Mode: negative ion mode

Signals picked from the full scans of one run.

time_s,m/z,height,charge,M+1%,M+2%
292,805.032,6.4e2,1,69,-
292,804.032,5.5e2,-,-,-
292,801.034,3.8e2,1,49,-
292,438.997,3.2e2,1,34,54
292,728.070,3.1e2,1,49,-
292,739.072,2.3e2,-,-,-
292,1073.145,2.0e2,-,-,-
292,1079.153,2.0e2,-,-,-
292,1131.078,1.6e2,-,-,-
292,115.003,1.2e2,-,-,-
292,1133.077,1.1e2,-,-,-
292,1200.047,9.3e1,-,-,-
292,222.054,7.6e1,-,-,-
292,895.081,6.9e1,-,-,-
292,1205.023,6.8e1,-,-,-
292,741.073,6.6e1,-,-,-
292,880.963,6.4e1,-,-,-
292,478.959,6.3e1,-,-,-
292,877.971,6.0e1,-,-,-
292,208.037,5.9e1,-,-,-
292,1070.151,5.6e1,-,-,-
292,695.149,5.4e1,-,-,-
292,207.028,5.0e1,-,-,-
292,193.050,4.1e1,-,-,-
292,506.956,3.1e1,-,-,-
292,704.127,2.7e1,-,-,-
292,190.891,2.7e1,-,-,-
292,445.114,2.1e1,-,-,-
292,163.041,2.1e1,-,-,-
292,807.298,2.0e1,-,-,-
292,184.891,1.8e1,-,-,-
293,649.177,1.6e2,-,-,-
293,481.969,9.3e1,-,-,-
293,839.002,6.4e1,-,-,-
293,517.134,5.1e1,-,-,-
293,456.005,4.0e1,-,-,-
293,500.959,3.8e1,-,-,-
293,841.005,3.0e1,-,-,-
293,831.984,1.7e1,-,-,-
294,588.921,7.1e1,-,-,-
294,590.923,5.0e1,-,-,-
294,586.902,3.5e1,-,-,-
295,399.003,3.0e1,-,-,-
295,257.894,2.2e1,-,-,-
296,730.059,4.4e1,-,-,-
296,260.898,3.6e1,-,-,-
296,620.070,1.8e1,-,-,-
297,339.071,8.1e2,-,-,-
297,133.011,4.8e2,-,-,-
297,164.048,1.0e2,-,-,-
297,179.070,8.7e1,-,-,-
297,394.993,7.8e1,-,-,-
297,533.163,6.2e1,-,-,-
299,302.792,2.4e1,-,-,-
300,1375.354,4.3e1,-,-,-
300,115.920,1.7e1,-,-,-
303,389.125,7.3e1,-,-,-
303,207.030,5.5e1,-,-,-
303,144.896,2.3e1,-,-,-
306,469.208,2.2e2,-,-,-
306,416.107,1.4e2,-,-,-
306,246.938,2.4e1,-,-,-
307,161.892,4.9e1,-,-,-
307,190.890,2.2e1,-,-,-
309,143.898,3.0e1,-,-,-
310,250.941,2.9e1,-,-,-
312,140.900,2.4e1,-,-,-
312,306.778,2.0e1,-,-,-
313,145.899,2.2e1,-,-,-
316,478.087,6.5e2,1,21,-
316,464.092,3.4e2,-,-,-
322,306.783,1.9e1,-,-,-
325,535.302,2.6e1,-,-,-
326,190.886,1.7e1,-,-,-
329,304.786,2.3e1,-,-,-
329,140.898,2.2e1,-,-,-
333,248.939,2.8e1,-,-,-
333,535.321,2.1e1,-,-,-
337,246.940,1.8e1,-,-,-
338,162.893,9.9e1,-,-,-
338,140.900,2.4e1,-,-,-
341,164.897,3.7e1,-,-,-
341,250.948,2.0e1,-,-,-
341,587.154,1.8e1,-,-,-
342,775.312,5.3e1,-,-,-
344,308.779,1.8e1,-,-,-
349,308.789,1.8e1,-,-,-
350,158.890,3.3e1,-,-,-
350,304.786,2.4e1,-,-,-
351,142.899,2.0e1,-,-,-
352,146.898,3.7e1,-,-,-
352,137.007,1.9e1,-,-,-
353,344.865,1.7e1,-,-,-
354,144.897,3.0e1,-,-,-
355,164.895,5.3e1,-,-,-
355,248.941,2.4e1,-,-,-
356,679.154,1.1e2,-,-,-
358,521.330,1.9e1,-,-,-
359,246.934,1.8e1,-,-,-
360,476.104,2.5e3,1,29,25
360,492.103,8.8e2,1,24,21
360,353.106,6.1e1,-,-,-
360,534.023,3.7e1,-,-,-
361,578.035,1.1e2,-,-,-
361,159.893,6.7e1,-,-,-
361,543.046,2.4e1,-,-,-
363,161.894,5.2e1,-,-,-
365,190.889,1.9e1,-,-,-
367,306.792,1.9e1,-,-,-
368,156.894,5.6e1,-,-,-
369,246.939,2.0e1,-,-,-
370,140.898,1.9e1,-,-,-
372,250.944,2.2e1,-,-,-
373,302.783,2.3e1,-,-,-
374,148.899,1.9e1,-,-,-
377,519.311,3.8e1,-,-,-
380,640.106,1.7e1,-,-,-
381,339.110,5.8e1,-,-,-
381,158.893,4.4e1,-,-,-
382,179.106,9.1e1,-,-,-
382,223.098,5.6e1,-,-,-
382,453.220,3.3e1,-,-,-
384,302.790,2.2e1,-,-,-
385,161.892,4.2e1,-,-,-
385,306.786,2.5e1,-,-,-
389,164.896,3.9e1,-,-,-
389,142.899,1.9e1,-,-,-
393,164.893,4.7e1,-,-,-
393,302.785,1.8e1,-,-,-
394,561.329,1.9e1,-,-,-
396,603.343,2.5e1,-,-,-
397,179.107,2.3e1,-,-,-
398,164.894,5.1e1,-,-,-
400,161.894,5.0e1,-,-,-
400,115.922,2.4e1,-,-,-
400,250.944,2.3e1,-,-,-
400,302.789,1.9e1,-,-,-
402,148.905,2.1e1,-,-,-
403,305.788,2.0e1,-,-,-
408,190.887,2.2e1,-,-,-
410,137.008,2.0e1,-,-,-
411,158.895,4.1e1,-,-,-
413,144.896,3.0e1,-,-,-
413,148.901,1.8e1,-,-,-
414,140.899,2.6e1,-,-,-
414,115.923,2.1e1,-,-,-
414,344.859,1.8e1,-,-,-
415,250.944,2.1e1,-,-,-
415,305.780,1.8e1,-,-,-
417,248.938,1.7e1,-,-,-
419,143.899,2.8e1,-,-,-
419,246.938,1.8e1,-,-,-
421,142.894,1.8e1,-,-,-
426,145.900,2.0e1,-,-,-
427,248.943,2.0e1,-,-,-
434,145.897,2.0e1,-,-,-
434,302.788,1.7e1,-,-,-
435,161.895,3.9e1,-,-,-
435,148.904,1.9e1,-,-,-
438,246.935,1.9e1,-,-,-
438,142.896,1.8e1,-,-,-
439,833.360,1.7e1,-,-,-
440,306.782,1.8e1,-,-,-
444,393.106,2.3e1,-,-,-
444,137.010,1.8e1,-,-,-
446,304.789,2.0e1,-,-,-
448,161.893,3.5e1,-,-,-
450,305.791,1.8e1,-,-,-
451,102.948,1.7e1,-,-,-
453,308.783,1.7e1,-,-,-
454,158.893,3.8e1,-,-,-
454,735.336,3.3e1,-,-,-
455,158.890,3.9e1,-,-,-
455,689.330,3.6e1,-,-,-
457,161.891,3.6e1,-,-,-
458,144.898,3.2e1,-,-,-
459,250.949,1.8e1,-,-,-
461,144.895,2.4e1,-,-,-
462,148.901,2.2e1,-,-,-
463,161.897,4.1e1,-,-,-
465,140.898,2.5e1,-,-,-
467,158.894,3.1e1,-,-,-
467,248.940,2.4e1,-,-,-
468,115.919,2.6e1,-,-,-
469,142.893,2.1e1,-,-,-
473,146.899,3.7e1,-,-,-
478,158.890,3.4e1,-,-,-
478,174.867,1.7e1,-,-,-
497,143.897,2.3e1,-,-,-
497,344.854,2.0e1,-,-,-
498,140.897,2.2e1,-,-,-
499,143.900,2.2e1,-,-,-
499,102.941,1.9e1,-,-,-
500,164.895,4.3e1,-,-,-
500,146.930,1.7e1,-,-,-
501,158.893,3.3e1,-,-,-
501,148.903,2.0e1,-,-,-
504,140.901,2.2e1,-,-,-
504,145.899,2.1e1,-,-,-
507,144.900,2.4e1,-,-,-
